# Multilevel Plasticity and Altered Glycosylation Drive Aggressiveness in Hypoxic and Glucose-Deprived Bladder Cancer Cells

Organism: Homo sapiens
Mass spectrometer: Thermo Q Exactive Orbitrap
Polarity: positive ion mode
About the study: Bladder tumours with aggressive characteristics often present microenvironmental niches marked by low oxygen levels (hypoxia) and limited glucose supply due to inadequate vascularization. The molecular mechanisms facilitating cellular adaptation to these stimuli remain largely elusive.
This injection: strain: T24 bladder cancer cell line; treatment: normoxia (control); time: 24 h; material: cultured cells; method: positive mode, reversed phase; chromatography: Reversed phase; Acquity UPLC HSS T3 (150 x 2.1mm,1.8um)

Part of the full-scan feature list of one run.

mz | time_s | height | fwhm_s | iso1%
79.0187 | 468 | 4.7e4 | 29 | -
165.0674 | 468 | 4.4e4 | 40 | -
503.4276 | 468 | 3.7e4 | 11 | -
136.0163 | 469 | 1.5e5 | 52 | -
99.0143 | 469 | 6.7e4 | 16 | -
206.1176 | 469 | 5.0e4 | 58 | -
296.1461 | 471 | 2.0e5 | 8 | -
295.6479 | 471 | 1.7e5 | 8 | -
580.2915 | 471 | 1.4e5 | 9 | -
309.6229 | 471 | 1.2e5 | 5 | -
280.1712 | 471 | 1.0e5 | 8 | -
518.3217 | 471 | 8.5e4 | 5 | -
247.2266 | 471 | 5.4e4 | 11 | -
83.0862 | 471 | 3.7e4 | 13 | -
291.2527 | 472 | 1.7e5 | 16 | -
186.9810 | 472 | 1.0e5 | 164 | -
192.0618 | 472 | 5.6e4 | 69 | -
247.2056 | 472 | 4.6e4 | 21 | -
168.1383 | 472 | 4.3e4 | 7 | -
480.3083 | 473 | 1.8e5 | 8 | -
98.9847 | 473 | 1.0e5 | 8 | -
371.2643 | 473 | 6.9e4 | 36 | -
322.2010 | 475 | 1.1e5 | 17 | -
214.2165 | 475 | 8.4e4 | 15 | -
211.1093 | 475 | 8.1e4 | 5 | -
190.1263 | 475 | 4.7e4 | 28 | -
400.7730 | 475 | 4.7e4 | 11 | -
309.2057 | 476 | 1.0e5 | 9 | -
128.1435 | 476 | 4.5e4 | 7 | -
280.6547 | 477 | 2.7e5 | 8 | 31
288.1425 | 477 | 5.9e4 | 5 | -
83.0152 | 477 | 5.3e4 | 9 | -
223.1692 | 477 | 4.8e4 | 36 | -
117.0913 | 477 | 4.1e4 | 9 | -
177.0911 | 477 | 3.9e4 | 19 | -
279.2317 | 479 | 1.6e5 | 7 | -
134.0604 | 479 | 4.1e4 | 24 | -
399.7695 | 480 | 2.7e5 | 87 | -
116.0531 | 480 | 5.7e4 | 57 | -
273.1670 | 480 | 5.1e4 | 13 | -
454.3888 | 481 | 1.7e5 | 8 | -
280.9930 | 481 | 1.5e5 | 184 | -
273.1483 | 481 | 1.2e5 | 5 | -
238.9430 | 481 | 1.2e5 | 128 | -
321.2421 | 481 | 7.0e4 | 5 | -
399.2636 | 481 | 5.8e4 | 19 | -
112.0066 | 481 | 5.0e4 | 11 | -
176.1350 | 481 | 4.6e4 | 15 | -
186.2216 | 481 | 3.9e4 | 12 | -
434.3391 | 483 | 2.5e5 | 16 | 24
169.0458 | 483 | 1.8e5 | 125 | -
327.1563 | 483 | 1.1e5 | 8 | -
400.2712 | 484 | 1.4e5 | 78 | -
247.2056 | 484 | 1.0e5 | 8 | -
109.0226 | 484 | 8.2e4 | 13 | -
159.1168 | 484 | 5.3e4 | 24 | -
272.9342 | 484 | 5.0e4 | 8 | -
287.1980 | 485 | 1.8e5 | 8 | -
79.0187 | 485 | 5.0e4 | 17 | -
259.6312 | 487 | 2.3e5 | 8 | -
518.2549 | 487 | 8.0e4 | 5 | -
271.2265 | 487 | 7.0e4 | 17 | -
253.2160 | 487 | 6.4e4 | 13 | -
128.1435 | 487 | 4.2e4 | 20 | -
249.1848 | 488 | 2.2e5 | 8 | -
259.1392 | 488 | 2.2e5 | 7 | -
238.6260 | 488 | 1.2e5 | 7 | -
134.0634 | 488 | 1.0e5 | 79 | -
303.2315 | 488 | 4.8e4 | 5 | -
744.5519 | 488 | 3.8e4 | 25 | -
235.1692 | 489 | 1.5e5 | 11 | -
266.6270 | 489 | 5.6e4 | 5 | -
312.3622 | 489 | 4.3e4 | 11 | -
154.1227 | 489 | 3.9e4 | 23 | -
288.1424 | 492 | 1.9e5 | 7 | 47
606.3071 | 492 | 1.3e5 | 8 | -
322.6308 | 492 | 9.7e4 | 7 | -
544.3370 | 492 | 8.9e4 | 5 | -
241.2161 | 492 | 8.8e4 | 35 | -
272.6659 | 492 | 7.0e4 | 7 | -
398.7616 | 492 | 6.8e4 | 73 | -
258.2427 | 492 | 5.3e4 | 8 | -
235.2056 | 492 | 4.0e4 | 32 | -
482.3605 | 493 | 3.0e5 | 8 | 26
91.0281 | 493 | 1.8e5 | 31 | -
151.0965 | 495 | 3.2e5 | 13 | -
352.3055 | 495 | 3.1e5 | 7 | 24
269.2086 | 495 | 2.4e5 | 8 | -
267.1565 | 495 | 2.0e5 | 7 | -
171.1018 | 495 | 1.8e5 | 7 | -
115.0393 | 495 | 1.6e5 | 7 | -
335.2789 | 495 | 1.6e5 | 7 | -
107.0707 | 495 | 1.5e5 | 11 | -
89.0604 | 495 | 7.1e4 | 85 | -
273.9546 | 495 | 4.0e4 | 20 | -
355.2242 | 496 | 3.4e5 | 7 | -
313.2347 | 496 | 1.6e5 | 8 | -
264.2532 | 496 | 1.5e5 | 9 | -
329.2085 | 496 | 4.5e4 | 5 | -
253.1798 | 496 | 4.3e4 | 17 | -
181.1587 | 496 | 3.7e4 | 12 | -
136.0385 | 497 | 1.0e5 | 40 | -
216.1747 | 497 | 5.7e4 | 56 | -
148.1121 | 497 | 5.4e4 | 65 | -
176.1351 | 497 | 4.4e4 | 8 | -
91.0548 | 497 | 3.7e4 | 24 | -
185.0234 | 499 | 3.5e5 | 189 | -
199.9988 | 499 | 7.8e4 | 141 | -
206.1904 | 500 | 1.1e5 | 7 | -
130.0435 | 500 | 3.9e4 | 28 | -
413.2790 | 501 | 9.2e4 | 78 | -
136.0047 | 503 | 9.7e4 | 21 | -
349.1619 | 504 | 9.1e4 | 9 | -
413.2659 | 504 | 6.2e4 | 47 | -
186.1853 | 504 | 4.0e4 | 8 | -
365.1358 | 505 | 2.6e5 | 12 | 24
493.3765 | 505 | 6.2e4 | 5 | -
464.3134 | 507 | 2.6e5 | 9 | 28
317.2085 | 507 | 1.1e5 | 5 | -
356.2792 | 507 | 8.7e4 | 5 | -
533.4543 | 507 | 4.2e4 | 12 | -
168.1383 | 507 | 4.1e4 | 7 | -
421.2322 | 508 | 2.3e5 | 7 | -
219.6069 | 508 | 1.7e5 | 7 | -
312.2531 | 508 | 1.4e5 | 5 | -
277.1797 | 508 | 1.4e5 | 5 | -
105.0339 | 508 | 1.0e5 | 12 | -
405.2585 | 508 | 9.8e4 | 7 | -
381.1096 | 508 | 5.6e4 | 5 | -
114.0592 | 508 | 3.5e4 | 12 | -
343.1538 | 509 | 2.1e5 | 12 | -
286.2374 | 509 | 1.2e5 | 5 | -
360.1799 | 509 | 8.4e4 | 15 | -
426.4092 | 509 | 4.3e4 | 17 | -
159.1573 | 509 | 4.3e4 | 32 | -
458.4724 | 509 | 4.2e4 | 15 | -
178.1590 | 509 | 4.0e4 | 8 | -
128.1435 | 509 | 4.0e4 | 8 | -
173.0785 | 512 | 3.2e5 | 120 | -
118.1059 | 512 | 6.7e4 | 65 | -
206.0996 | 512 | 5.1e4 | 8 | -
253.2159 | 513 | 6.7e4 | 12 | -
508.3761 | 513 | 6.5e4 | 8 | -
138.0912 | 513 | 6.0e4 | 90 | -
271.1878 | 513 | 5.6e4 | 25 | -
261.2422 | 513 | 4.6e4 | 16 | -
402.4091 | 513 | 4.5e4 | 12 | -
235.2055 | 513 | 4.2e4 | 12 | -
152.9471 | 513 | 4.0e4 | 13 | -
136.0165 | 515 | 1.5e5 | 39 | -
538.1623 | 515 | 4.9e4 | 23 | -
414.4091 | 515 | 4.1e4 | 20 | -
511.5057 | 515 | 4.0e4 | 15 | -
239.0701 | 516 | 2.5e5 | 7 | -
397.0955 | 516 | 2.2e5 | 5 | -
259.1902 | 516 | 1.8e5 | 8 | -
132.0809 | 516 | 1.8e5 | 11 | -
647.2603 | 516 | 1.7e5 | 5 | -
358.2010 | 516 | 1.7e5 | 7 | -
412.2478 | 516 | 1.0e5 | 8 | -
136.0287 | 516 | 7.9e4 | 69 | -
143.1067 | 517 | 3.5e5 | 8 | -
280.2633 | 517 | 3.0e5 | 7 | -
369.2244 | 517 | 1.4e5 | 5 | -
172.1332 | 517 | 5.2e4 | 16 | -
507.4758 | 517 | 4.9e4 | 21 | -
202.0135 | 517 | 4.6e4 | 32 | -
298.2738 | 519 | 2.8e5 | 7 | -
320.2558 | 519 | 1.8e5 | 7 | -
156.1383 | 519 | 9.0e4 | 23 | -
134.0966 | 519 | 7.5e4 | 137 | -
273.1671 | 519 | 5.5e4 | 17 | -
136.0171 | 520 | 1.2e5 | 21 | -
215.1251 | 520 | 7.1e4 | 187 | -
488.4248 | 520 | 6.4e4 | 36 | -
240.1804 | 520 | 5.3e4 | 75 | -
251.2004 | 521 | 1.1e5 | 5 | -
189.1102 | 521 | 4.6e4 | 47 | -
149.0022 | 525 | 2.6e5 | 9 | -
347.1337 | 525 | 2.4e5 | 8 | -
149.0089 | 525 | 1.8e5 | 9 | -
703.5730 | 525 | 1.7e5 | 96 | -
287.0337 | 525 | 1.5e5 | 5 | -
136.0315 | 525 | 1.0e5 | 22 | -
378.0866 | 527 | 3.3e5 | 8 | -
343.0963 | 527 | 2.8e5 | 9 | -
444.6956 | 527 | 2.7e5 | 5 | -
246.0071 | 527 | 2.6e5 | 8 | -
342.1671 | 527 | 2.3e5 | 8 | -
134.0601 | 527 | 2.2e5 | 10 | -
658.2520 | 527 | 2.0e5 | 6 | -
155.5286 | 527 | 1.8e5 | 10 | -
378.2636 | 527 | 1.2e5 | 20 | -
419.1129 | 527 | 1.1e5 | 6 | -
144.0206 | 527 | 1.1e5 | 5 | -
230.0297 | 527 | 9.6e4 | 6 | -
191.0702 | 527 | 8.9e4 | 6 | -
209.0807 | 527 | 8.2e4 | 5 | -
493.4596 | 527 | 7.7e4 | 195 | -
744.5517 | 527 | 6.3e4 | 13 | -
290.1435 | 528 | 3.3e5 | 6 | 52
209.0884 | 528 | 2.9e5 | 10 | -
192.0943 | 528 | 2.1e5 | 8 | -
207.5709 | 528 | 1.9e5 | 8 | -
172.0518 | 528 | 1.5e5 | 5 | -
327.6317 | 528 | 1.3e5 | 5 | -
324.2164 | 528 | 1.3e5 | 17 | -
284.1659 | 528 | 1.3e5 | 17 | -
135.9805 | 528 | 1.2e5 | 32 | -
388.1599 | 528 | 1.2e5 | 6 | -
352.2477 | 528 | 8.6e4 | 8 | -
260.9826 | 528 | 7.8e4 | 6 | -
163.0161 | 528 | 7.5e4 | 6 | -
530.4714 | 528 | 7.1e4 | 142 | -
482.3238 | 529 | 1.7e5 | 7 | -
147.5402 | 529 | 1.6e5 | 10 | -
431.0984 | 529 | 1.0e5 | 8 | -
506.3602 | 529 | 9.8e4 | 24 | -
164.1070 | 529 | 7.7e4 | 182 | -
514.4830 | 529 | 7.0e4 | 45 | -
692.5570 | 529 | 5.9e4 | 35 | -
186.2217 | 529 | 5.4e4 | 33 | -
369.3513 | 531 | 3.4e5 | 56 | 32
273.1845 | 531 | 2.7e5 | 7 | -
733.5553 | 531 | 1.9e5 | 106 | -
523.5070 | 531 | 9.3e4 | 129 | -
704.5772 | 531 | 8.2e4 | 94 | -
84.5079 | 531 | 5.8e4 | 102 | -
228.2320 | 532 | 2.1e5 | 7 | -
279.0303 | 532 | 1.7e5 | 8 | -
109.0110 | 532 | 6.0e4 | 7 | -
206.0994 | 532 | 5.5e4 | 13 | -
221.1535 | 533 | 6.0e4 | 40 | -
140.9957 | 533 | 4.9e4 | 24 | -
718.5722 | 535 | 1.5e5 | 116 | -
524.3709 | 535 | 1.1e5 | 7 | -
142.9764 | 535 | 7.6e4 | 20 | -
120.0891 | 535 | 4.8e4 | 9 | -
297.2420 | 536 | 8.6e4 | 21 | -
279.2314 | 536 | 7.0e4 | 21 | -
238.9429 | 536 | 6.0e4 | 17 | -
156.9841 | 536 | 5.5e4 | 11 | -
153.0327 | 537 | 7.6e4 | 21 | -
186.9810 | 537 | 6.2e4 | 38 | -
255.2317 | 537 | 5.3e4 | 35 | -
81.0705 | 537 | 5.0e4 | 43 | -
324.2530 | 539 | 2.6e5 | 7 | -
307.2264 | 539 | 2.3e5 | 7 | -
190.1589 | 539 | 8.3e4 | 566 | -
208.0394 | 539 | 6.1e4 | 17 | -
188.1433 | 539 | 6.0e4 | 53 | -
90.0919 | 539 | 5.7e4 | 81 | -
81.0177 | 539 | 5.4e4 | 13 | -
331.0017 | 539 | 5.3e4 | 8 | -
278.2688 | 540 | 2.5e5 | 8 | -
136.0162 | 540 | 1.2e5 | 47 | -
107.0707 | 540 | 1.0e5 | 13 | -
399.7694 | 540 | 6.3e4 | 17 | -
148.1120 | 540 | 5.8e4 | 9 | -
129.1104 | 540 | 5.5e4 | 15 | -
225.0293 | 540 | 5.5e4 | 15 | -
305.2684 | 541 | 3.2e5 | 11 | -
283.2241 | 541 | 2.2e5 | 9 | -
89.0603 | 541 | 7.2e4 | 88 | -
327.2504 | 541 | 6.8e4 | 8 | -
157.0834 | 541 | 6.3e4 | 75 | -
319.1515 | 541 | 5.8e4 | 22 | -
813.6172 | 541 | 5.3e4 | 11 | -
153.0910 | 543 | 3.1e5 | 7 | -
352.2458 | 543 | 2.5e5 | 8 | -
184.0028 | 543 | 2.3e5 | 27 | -
766.5707 | 543 | 5.0e4 | 42 | -
273.2058 | 544 | 1.7e5 | 7 | -
719.5756 | 544 | 7.4e4 | 106 | -
228.2321 | 545 | 3.0e5 | 7 | -
480.4563 | 545 | 2.5e5 | 209 | -
149.0731 | 545 | 1.3e5 | 12 | -
336.3105 | 545 | 1.1e5 | 12 | -
139.0206 | 545 | 5.6e4 | 45 | -
211.1329 | 545 | 5.4e4 | 41 | -
128.1435 | 545 | 5.2e4 | 11 | -
706.5345 | 547 | 8.8e4 | 124 | -
179.1179 | 547 | 6.6e4 | 58 | -
164.1263 | 547 | 6.1e4 | 47 | -
380.3373 | 547 | 6.1e4 | 7 | -
436.3547 | 548 | 2.6e5 | 15 | 30
138.0913 | 548 | 6.3e4 | 58 | -
268.0823 | 549 | 8.9e4 | 5 | -
525.4666 | 549 | 4.6e4 | 11 | -
113.0965 | 549 | 4.5e4 | 17 | -
197.1537 | 549 | 4.3e4 | 16 | -
528.4986 | 551 | 9.5e4 | 94 | -
544.4871 | 551 | 6.4e4 | 132 | -
792.5864 | 552 | 8.8e4 | 107 | -
165.0911 | 552 | 5.8e4 | 55 | -
447.3467 | 552 | 5.3e4 | 15 | -
170.1538 | 552 | 4.9e4 | 22 | -
836.6127 | 552 | 4.4e4 | 11 | -
188.1281 | 553 | 3.3e5 | 5 | -
155.1066 | 553 | 2.6e5 | 8 | -
352.2457 | 553 | 1.9e5 | 5 | -
326.2687 | 553 | 1.4e5 | 7 | -
370.2950 | 553 | 1.1e5 | 8 | -
369.1247 | 553 | 6.5e4 | 11 | -
129.1104 | 553 | 5.5e4 | 56 | -
149.1324 | 553 | 4.9e4 | 38 | -
177.1023 | 553 | 4.3e4 | 23 | -
205.1951 | 555 | 8.9e4 | 18 | -
147.0917 | 555 | 5.4e4 | 28 | -
216.1747 | 555 | 5.0e4 | 11 | -
97.0653 | 555 | 4.5e4 | 27 | -
189.1102 | 555 | 4.2e4 | 16 | -
120.0891 | 556 | 4.1e4 | 14 | -
795.6060 | 556 | 4.0e4 | 20 | -
109.0110 | 556 | 3.9e4 | 20 | -
168.1383 | 556 | 3.8e4 | 11 | -
86.0607 | 557 | 4.5e4 | 11 | -
87.0446 | 559 | 4.0e4 | 7 | -
291.2314 | 560 | 1.0e5 | 11 | -
135.9803 | 560 | 9.1e4 | 14 | -
247.2056 | 560 | 4.2e4 | 12 | -
306.2426 | 561 | 4.4e4 | 8 | -
793.5899 | 561 | 3.8e4 | 11 | -
121.9663 | 561 | 3.5e4 | 9 | -
299.2579 | 563 | 1.7e5 | 22 | -
532.4871 | 563 | 1.2e5 | 159 | -
498.5032 | 563 | 1.2e5 | 146 | -
321.2399 | 563 | 8.8e4 | 19 | -
322.2738 | 563 | 7.8e4 | 5 | -
521.4914 | 563 | 6.0e4 | 102 | -
161.1073 | 563 | 5.9e4 | 119 | -
413.2660 | 563 | 4.4e4 | 16 | -
744.5512 | 564 | 4.4e4 | 8 | -
148.1121 | 566 | 6.0e4 | 16 | -
547.5078 | 566 | 5.3e4 | 24 | -
136.0384 | 567 | 6.8e4 | 9 | -
157.1047 | 567 | 5.9e4 | 73 | -
81.0177 | 567 | 5.6e4 | 56 | -
519.4754 | 567 | 4.8e4 | 14 | -
116.0531 | 568 | 8.6e4 | 186 | -
281.2473 | 568 | 6.7e4 | 34 | -
216.1746 | 568 | 4.6e4 | 11 | -
172.1155 | 570 | 1.8e5 | 9 | -
383.0701 | 570 | 1.1e5 | 8 | -
550.3865 | 570 | 9.9e4 | 11 | -
424.0967 | 570 | 6.8e4 | 7 | -
385.0679 | 570 | 6.0e4 | 7 | -
136.0051 | 570 | 5.5e4 | 14 | -
86.0607 | 570 | 4.5e4 | 8 | -
505.4596 | 570 | 4.3e4 | 14 | -
425.2140 | 571 | 1.8e5 | 5 | -
159.1573 | 571 | 5.0e4 | 81 | -
614.4812 | 572 | 7.7e4 | 45 | -
558.5026 | 572 | 5.4e4 | 90 | -
658.5085 | 572 | 5.1e4 | 22 | -
293.2472 | 574 | 2.4e5 | 14 | 19
410.3788 | 574 | 6.0e4 | 19 | -
242.2114 | 574 | 5.0e4 | 5 | -
507.2715 | 575 | 3.0e5 | 4 | -
523.2454 | 575 | 2.9e5 | 4 | -
336.3257 | 575 | 2.7e5 | 7 | -
556.4415 | 575 | 1.6e5 | 5 | -
289.2371 | 575 | 1.3e5 | 5 | -
149.0596 | 575 | 7.4e4 | 100 | -
507.4750 | 575 | 6.6e4 | 123 | -
149.0184 | 575 | 5.0e4 | 19 | -
206.1175 | 575 | 4.2e4 | 11 | -
228.2321 | 576 | 2.9e5 | 8 | -
526.4311 | 576 | 1.5e5 | 43 | -
518.4715 | 576 | 1.3e5 | 151 | -
263.2369 | 576 | 1.0e5 | 5 | -
392.2874 | 576 | 7.4e4 | 111 | -
808.5806 | 576 | 7.1e4 | 91 | -
154.1226 | 576 | 4.4e4 | 7 | -
512.4149 | 578 | 1.9e5 | 7 | -
185.1147 | 578 | 5.1e4 | 56 | -
468.3893 | 579 | 2.9e5 | 7 | -
135.9805 | 579 | 7.3e4 | 14 | -
499.5063 | 579 | 5.9e4 | 53 | -
199.1693 | 580 | 2.2e5 | 7 | -
300.2894 | 580 | 2.0e5 | 5 | -
111.1172 | 580 | 1.7e5 | 10 | -
287.2214 | 580 | 8.2e4 | 15 | -
176.1350 | 580 | 5.2e4 | 12 | -
590.4958 | 580 | 4.5e4 | 11 | -
292.2843 | 582 | 3.2e5 | 7 | -
297.2399 | 582 | 2.0e5 | 7 | -
363.3100 | 582 | 2.0e5 | 7 | -
482.4049 | 582 | 2.0e5 | 42 | -
289.2734 | 582 | 8.5e4 | 39 | -
439.3818 | 582 | 5.3e4 | 10 | -
110.0604 | 582 | 5.3e4 | 77 | -
147.0804 | 582 | 3.6e4 | 10 | -
673.5260 | 583 | 6.7e4 | 16 | -
706.5927 | 585 | 8.0e4 | 56 | -
692.5571 | 585 | 4.8e4 | 29 | -
306.3000 | 585 | 4.7e4 | 10 | -
490.4404 | 586 | 1.4e5 | 203 | -
139.0807 | 586 | 5.1e4 | 24 | -
678.5048 | 587 | 2.3e5 | 75 | -
